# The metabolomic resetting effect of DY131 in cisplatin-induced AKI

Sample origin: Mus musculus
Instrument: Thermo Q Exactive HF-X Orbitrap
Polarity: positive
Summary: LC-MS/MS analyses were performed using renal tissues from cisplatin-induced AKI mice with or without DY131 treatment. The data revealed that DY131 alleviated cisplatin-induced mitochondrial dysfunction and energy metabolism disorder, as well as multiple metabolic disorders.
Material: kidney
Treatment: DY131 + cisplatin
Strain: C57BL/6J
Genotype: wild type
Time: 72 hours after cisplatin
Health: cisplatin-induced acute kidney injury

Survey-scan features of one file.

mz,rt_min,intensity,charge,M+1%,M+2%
789.6,2.24,4.2e5,-,-,-
744.6,2.25,2.0e6,1,48,-
747.6,2.25,4.7e5,-,-,-
756.6,2.27,8.7e5,1,47,-
742.5,2.27,6.1e5,-,-,-
788.6,2.33,1.2e6,1,40,-
758.6,2.34,2.3e7,1,46,-
760.6,2.34,9.8e6,1,41,-
733.6,2.34,7.7e5,-,-,-
732.6,2.40,1.6e6,-,-,-
379.2,2.40,4.4e5,-,-,-
746.6,2.42,9.2e5,-,-,-
734.6,2.51,9.0e6,1,47,11
706.5,2.51,5.0e5,1,50,-
87.1,2.54,7.2e5,-,-,-
97.0,2.56,4.2e5,-,-,-
101.1,2.57,4.7e5,-,-,-
108.1,2.59,1.9e6,1,5,-
128.1,2.59,1.3e6,-,-,-
401.3,2.60,5.4e5,-,-,-
137.0,2.60,4.8e5,-,-,-
204.1,2.63,5.2e5,1,11,-
385.3,2.65,1.2e6,1,31,4
170.1,2.66,5.3e5,-,-,-
222.1,2.66,4.5e5,-,-,-
181.0,2.68,1.1e6,1,7,-
368.4,2.68,5.5e5,-,-,-
878.6,2.69,1.7e6,1,50,28
864.6,2.69,6.6e5,1,54,-
816.6,2.71,1.5e7,1,54,-
854.6,2.71,4.3e6,1,54,22
423.3,2.71,6.6e5,-,-,-
774.5,2.72,6.6e6,1,50,-
814.6,2.72,4.6e6,1,48,-
790.6,2.74,5.4e6,1,52,-
772.5,2.74,2.6e6,1,47,-
818.6,2.75,2.8e7,1,55,21
750.5,2.75,2.8e6,1,41,-
752.6,2.75,1.6e6,1,47,-
834.6,2.77,1.7e7,1,51,-
832.6,2.77,1.1e7,1,54,-
748.5,2.77,4.4e6,1,44,-
792.6,2.78,1.3e8,1,50,16
810.6,2.78,2.7e7,1,47,14
830.6,2.78,1.1e7,1,53,-
806.6,2.80,1.3e8,1,54,27
724.5,2.80,4.5e6,1,42,-
445.3,2.80,4.6e5,-,-,-
804.5,2.81,3.2e6,-,-,-
778.6,2.81,2.6e6,-,-,-
782.6,2.83,8.1e7,1,50,-
768.6,2.83,1.5e7,1,49,28
766.5,2.84,1.2e7,1,46,-
780.5,2.84,7.5e6,-,-,-
836.6,2.84,3.8e6,1,46,16
726.5,2.84,9.9e5,1,40,-
625.5,2.84,8.6e5,-,-,-
784.6,2.86,4.9e7,1,45,-
786.6,2.86,3.8e7,1,44,21
764.5,2.86,6.2e6,1,48,-
754.5,2.86,6.8e5,-,-,-
700.5,2.86,6.5e5,-,-,-
740.5,2.87,1.0e7,1,45,-
746.6,2.87,5.9e6,1,42,-
599.5,2.87,8.5e5,-,-,-
774.6,2.87,6.0e5,-,-,-
758.6,2.89,1.4e8,1,45,-
760.6,2.89,6.1e7,1,36,10
744.6,2.89,1.2e7,1,47,-
756.6,2.89,4.6e6,1,47,-
184.1,2.89,1.6e6,-,-,-
773.6,2.89,5.2e5,-,-,-
742.5,2.90,3.7e6,-,-,-
732.6,2.92,1.1e7,1,46,-
718.6,2.92,1.4e6,1,47,-
702.5,2.92,6.1e5,1,42,-
734.6,2.93,7.2e7,1,44,10
730.5,2.93,2.4e6,1,44,-
716.5,2.95,3.4e6,1,44,-
720.6,2.95,2.0e6,1,43,-
692.6,2.95,6.6e5,1,51,-
704.5,2.95,6.3e5,-,-,-
706.5,2.96,5.2e6,1,42,9
764.6,2.96,2.1e6,-,-,-
122.1,2.97,8.5e5,-,-,-
257.1,2.97,5.7e5,-,-,-
199.0,2.97,5.2e5,-,-,-
108.1,2.99,7.3e5,-,-,-
111.1,3.00,3.8e6,1,8,10
181.0,3.00,3.2e6,1,7,-
222.1,3.00,1.2e6,-,-,-
165.1,3.00,7.3e5,-,-,-
866.6,3.05,1.8e6,1,66,-
175.0,3.08,1.5e6,-,-,-
137.5,3.08,1.4e6,-,-,-
94.0,3.08,5.9e5,-,-,-
838.6,3.08,5.2e5,-,-,-
137.0,3.09,8.5e8,1,5,-
114.1,3.09,9.2e7,1,4,-
273.1,3.09,1.5e7,1,11,-
